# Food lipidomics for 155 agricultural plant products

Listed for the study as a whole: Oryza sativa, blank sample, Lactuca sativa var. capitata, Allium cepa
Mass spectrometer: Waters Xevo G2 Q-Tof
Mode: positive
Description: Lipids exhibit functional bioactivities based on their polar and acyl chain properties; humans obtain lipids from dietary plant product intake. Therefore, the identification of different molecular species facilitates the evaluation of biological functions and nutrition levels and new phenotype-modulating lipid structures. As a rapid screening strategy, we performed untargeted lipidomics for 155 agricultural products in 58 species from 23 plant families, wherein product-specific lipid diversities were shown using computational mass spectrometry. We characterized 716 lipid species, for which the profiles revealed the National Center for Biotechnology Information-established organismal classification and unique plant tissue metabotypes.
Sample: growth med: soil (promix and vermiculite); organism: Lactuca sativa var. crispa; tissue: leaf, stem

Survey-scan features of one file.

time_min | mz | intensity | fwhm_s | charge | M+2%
5.51 | 170.133 | 7.5e2 | 18 | - | -
5.51 | 842.585 | 7.4e2 | 19 | - | -
5.51 | 951.617 | 6.7e2 | 15 | - | -
5.54 | 817.656 | 1.2e3 | 9 | - | -
5.54 | 783.559 | 1.0e3 | 18 | - | -
5.54 | 898.558 | 8.1e2 | 6 | - | -
5.54 | 569.430 | 7.1e2 | 14 | - | -
5.58 | 790.616 | 5.6e2 | 9 | - | -
5.58 | 568.433 | 5.4e2 | 25 | - | -
5.58 | 916.524 | 3.2e2 | 22 | - | -
5.61 | 563.504 | 1.5e3 | 13 | - | -
5.61 | 760.595 | 1.3e3 | 7 | - | -
5.61 | 550.420 | 1.1e3 | 4 | - | -
5.61 | 757.550 | 7.6e2 | 25 | - | -
5.61 | 1563.159 | 5.2e2 | 9 | - | -
5.61 | 680.617 | 5.0e2 | 13 | - | -
5.61 | 647.589 | 4.9e2 | 15 | - | -
5.61 | 874.578 | 4.4e2 | 13 | - | -
5.61 | 697.478 | 3.8e2 | 21 | - | -
5.63 | 667.648 | 7.3e2 | 6 | - | -
5.63 | 859.628 | 6.8e2 | 17 | 1 | -
5.63 | 199.173 | 3.8e2 | 19 | - | -
5.66 | 780.551 | 1.6e3 | 50 | 1 | -
5.66 | 563.494 | 1.4e3 | 7 | - | -
5.66 | 845.615 | 1.3e3 | 14 | - | -
5.66 | 536.438 | 7.7e2 | 11 | - | -
5.66 | 423.276 | 6.5e2 | 11 | - | -
5.66 | 713.495 | 5.3e2 | 68 | - | -
5.66 | 1073.760 | 4.3e2 | 6 | - | -
5.66 | 691.486 | 3.0e2 | 13 | - | -
5.68 | 991.611 | 1.4e3 | 11 | 1 | -
5.68 | 784.588 | 1.4e3 | 23 | - | -
5.68 | 445.372 | 7.5e2 | 14 | - | -
5.68 | 1004.766 | 3.8e2 | 24 | - | -
5.70 | 170.129 | 1.3e3 | 14 | - | -
5.70 | 397.373 | 1.0e3 | 9 | - | -
5.70 | 898.695 | 9.0e2 | 14 | - | -
5.70 | 652.595 | 7.2e2 | 16 | - | -
5.70 | 555.442 | 7.1e2 | 6 | - | -
5.70 | 597.465 | 6.4e2 | 30 | - | -
5.70 | 575.492 | 6.2e2 | 15 | - | -
5.70 | 149.021 | 4.7e2 | 9 | - | -
5.70 | 996.787 | 3.9e2 | 9 | - | -
5.72 | 687.635 | 9.4e2 | 16 | 1 | -
5.72 | 149.018 | 5.5e2 | 22 | - | -
5.72 | 167.035 | 3.8e2 | 16 | - | -
5.75 | 881.691 | 9.9e2 | 13 | - | -
5.75 | 908.512 | 6.3e2 | 23 | - | -
5.75 | 407.273 | 4.4e2 | 11 | - | -
5.79 | 1054.762 | 8.3e2 | 17 | - | -
5.79 | 425.296 | 7.2e2 | 10 | - | -
5.79 | 1000.766 | 2.9e2 | 12 | - | -
5.82 | 844.596 | 1.2e3 | 28 | - | -
5.82 | 715.514 | 8.0e2 | 14 | - | -
5.82 | 785.598 | 5.4e2 | 17 | - | -
5.82 | 706.640 | 4.0e2 | 12 | - | -
5.86 | 903.573 | 1.2e3 | 13 | - | -
5.86 | 378.331 | 1.1e3 | 10 | - | -
5.86 | 757.563 | 6.4e2 | 26 | - | -
5.89 | 429.362 | 7.4e2 | 14 | - | -
5.89 | 833.708 | 5.2e2 | 10 | - | -
5.89 | 858.618 | 4.8e2 | 15 | - | -
5.89 | 338.344 | 3.3e2 | 14 | - | -
5.89 | 577.526 | 3.0e2 | 39 | - | -
5.93 | 1194.852 | 9.3e2 | 8 | - | -
5.93 | 895.562 | 7.8e2 | 15 | - | -
5.93 | 688.621 | 4.9e2 | 16 | - | -
5.93 | 662.572 | 3.7e2 | 17 | - | -
5.93 | 599.504 | 3.2e2 | 23 | - | -
5.93 | 877.630 | 3.1e2 | 10 | - | -
5.96 | 425.289 | 1.5e3 | 11 | - | -
5.96 | 551.429 | 1.2e3 | 21 | - | -
5.96 | 188.958 | 7.9e2 | 58 | - | -
5.96 | 149.024 | 6.9e2 | 17 | - | -
5.96 | 866.641 | 6.1e2 | 21 | - | -
5.96 | 886.711 | 6.1e2 | 10 | - | -
5.96 | 862.666 | 5.6e2 | 14 | - | -
5.96 | 895.521 | 4.2e2 | 17 | - | -
5.98 | 900.721 | 8.6e2 | 9 | - | -
5.98 | 702.617 | 8.1e2 | 19 | - | -
5.98 | 611.478 | 6.7e2 | 9 | - | -
5.98 | 190.960 | 5.7e2 | 42 | - | -
5.98 | 808.540 | 4.3e2 | 12 | - | -
5.98 | 426.301 | 4.2e2 | 20 | - | -
5.98 | 792.561 | 4.0e2 | 22 | - | -
5.98 | 823.654 | 3.6e2 | 14 | - | -
5.98 | 516.516 | 3.6e2 | 12 | - | -
5.98 | 535.407 | 3.3e2 | 18 | - | -
6.01 | 1073.806 | 1.6e3 | 7 | - | -
6.01 | 979.761 | 1.5e3 | 9 | - | -
6.01 | 854.667 | 1.3e3 | 11 | - | -
6.01 | 748.630 | 9.9e2 | 13 | - | -
6.01 | 749.620 | 7.0e2 | 14 | - | -
6.01 | 1003.776 | 5.8e2 | 7 | - | -
6.01 | 847.698 | 5.5e2 | 9 | - | -
6.01 | 524.503 | 4.8e2 | 26 | - | -
6.01 | 111.091 | 3.1e2 | 21 | - | -
6.05 | 787.588 | 9.6e2 | 17 | - | -
6.05 | 363.264 | 8.2e2 | 11 | - | -
6.05 | 255.212 | 5.3e2 | 7 | - | -
6.05 | 785.590 | 3.8e2 | 14 | - | -
6.05 | 796.657 | 3.7e2 | 9 | - | -
6.05 | 787.625 | 2.9e2 | 14 | - | -
6.08 | 688.495 | 7.0e2 | 32 | - | -
6.08 | 429.371 | 6.9e2 | 12 | - | -
6.08 | 594.286 | 5.6e2 | 12 | - | -
6.11 | 872.381 | 1.2e3 | 10 | 2 | -
6.11 | 871.147 | 7.2e2 | 7 | - | -
6.11 | 597.483 | 3.0e2 | 14 | - | -
6.14 | 712.494 | 1.2e3 | 59 | - | -
6.14 | 592.535 | 1.1e3 | 7 | - | -
6.14 | 710.468 | 4.6e2 | 17 | - | -
6.17 | 507.473 | 1.6e3 | 22 | 1 | -
6.17 | 1196.888 | 1.4e3 | 7 | - | -
6.17 | 508.489 | 5.4e2 | 21 | - | -
6.17 | 792.546 | 5.2e2 | 11 | - | -
6.17 | 190.955 | 3.4e2 | 10 | - | -
6.17 | 171.143 | 2.9e2 | 11 | - | -
6.20 | 797.669 | 1.0e3 | 7 | - | -
6.20 | 873.723 | 9.6e2 | 17 | - | -
6.20 | 882.699 | 7.8e2 | 14 | - | -
6.20 | 883.686 | 5.2e2 | 12 | - | -
6.22 | 897.686 | 1.4e3 | 13 | - | -
6.22 | 147.931 | 7.6e2 | 15 | - | -
6.22 | 1053.773 | 4.3e2 | 7 | - | -
6.22 | 653.589 | 4.1e2 | 11 | - | -
6.22 | 931.621 | 3.2e2 | 19 | - | -
6.25 | 692.621 | 1.2e3 | 10 | - | -
6.25 | 981.777 | 6.4e2 | 9 | - | -
6.25 | 895.535 | 6.1e2 | 12 | - | -
6.25 | 885.751 | 4.0e2 | 14 | - | -
6.29 | 863.658 | 6.5e2 | 9 | - | -
6.29 | 689.503 | 3.5e2 | 10 | - | -
6.31 | 783.576 | 6.7e2 | 15 | - | -
6.31 | 715.499 | 5.2e2 | 19 | - | -
6.31 | 409.376 | 4.4e2 | 9 | - | -
6.31 | 427.300 | 4.3e2 | 12 | - | -
6.33 | 690.497 | 1.6e3 | 6 | - | -
6.33 | 575.508 | 1.0e3 | 28 | - | -
6.33 | 1031.820 | 9.1e2 | 12 | - | -
6.33 | 325.346 | 4.9e2 | 10 | - | -
6.33 | 785.607 | 4.7e2 | 12 | - | -
6.33 | 868.722 | 3.3e2 | 13 | - | -
6.33 | 787.616 | 2.9e2 | 10 | 1 | -
6.34 | 605.585 | 6.0e2 | 8 | - | -
6.34 | 661.628 | 5.3e2 | 7 | - | -
6.34 | 760.594 | 3.9e2 | 13 | - | -
6.34 | 1461.944 | 3.5e2 | 5 | - | -
6.34 | 850.592 | 3.3e2 | 8 | - | -
6.36 | 747.608 | 1.5e3 | 10 | - | -
6.36 | 663.634 | 7.4e2 | 7 | - | -
6.36 | 780.035 | 6.9e2 | 15 | 1 | -
6.36 | 830.653 | 6.8e2 | 14 | - | -
6.36 | 697.477 | 6.1e2 | 25 | - | -
6.36 | 426.299 | 6.0e2 | 12 | - | -
6.36 | 646.604 | 4.9e2 | 15 | - | -
6.36 | 629.578 | 3.4e2 | 11 | - | -
6.36 | 840.651 | 3.4e2 | 11 | - | -
6.36 | 870.580 | 3.2e2 | 9 | - | -
6.40 | 1057.815 | 9.4e2 | 8 | 1 | -
6.40 | 1056.814 | 8.1e2 | 11 | - | -
6.40 | 650.644 | 6.4e2 | 10 | - | -
6.40 | 1032.770 | 3.3e2 | 11 | - | -
6.43 | 535.425 | 1.3e3 | 13 | - | -
6.43 | 946.759 | 1.1e3 | 13 | 1 | -
6.43 | 784.654 | 5.9e2 | 7 | - | -
6.43 | 909.536 | 4.5e2 | 25 | - | -
6.43 | 924.707 | 3.9e2 | 14 | - | -
6.43 | 898.728 | 3.5e2 | 11 | - | -
6.43 | 885.548 | 3.1e2 | 19 | - | -
6.43 | 841.669 | 2.8e2 | 12 | - | -
6.46 | 535.434 | 1.0e3 | 23 | - | -
6.46 | 749.625 | 1.0e3 | 11 | - | -
6.49 | 847.698 | 1.2e3 | 6 | - | -
6.49 | 1460.948 | 1.1e3 | 15 | 1 | -
6.49 | 149.023 | 9.1e2 | 15 | - | -
6.49 | 581.434 | 6.3e2 | 12 | - | -
6.49 | 553.356 | 6.1e2 | 10 | - | -
6.49 | 536.438 | 6.0e2 | 7 | - | -
6.49 | 907.520 | 5.8e2 | 14 | - | -
6.49 | 843.693 | 4.7e2 | 9 | - | -
6.49 | 892.531 | 4.0e2 | 6 | - | -
6.51 | 690.491 | 1.6e3 | 8 | - | -
6.51 | 780.629 | 1.1e3 | 10 | 1 | -
6.51 | 617.548 | 9.4e2 | 4 | - | -
6.52 | 691.504 | 5.7e2 | 4 | - | -
6.52 | 918.570 | 5.6e2 | 5 | - | -
6.53 | 690.528 | 6.2e2 | 15 | - | -
6.53 | 579.569 | 5.7e2 | 7 | - | -
6.53 | 537.434 | 3.9e2 | 3 | - | -
6.55 | 859.732 | 1.5e3 | 10 | - | -
6.55 | 720.648 | 1.4e3 | 6 | - | -
6.55 | 610.588 | 7.0e2 | 8 | - | -
6.55 | 652.644 | 6.7e2 | 3 | - | -
6.55 | 784.661 | 5.4e2 | 6 | - | -
6.55 | 778.530 | 4.9e2 | 5 | - | -
6.55 | 409.377 | 4.2e2 | 6 | - | -
6.55 | 958.777 | 3.2e2 | 2 | - | -
6.55 | 722.661 | 3.0e2 | 5 | - | -
6.56 | 905.797 | 8.7e2 | 5 | - | -
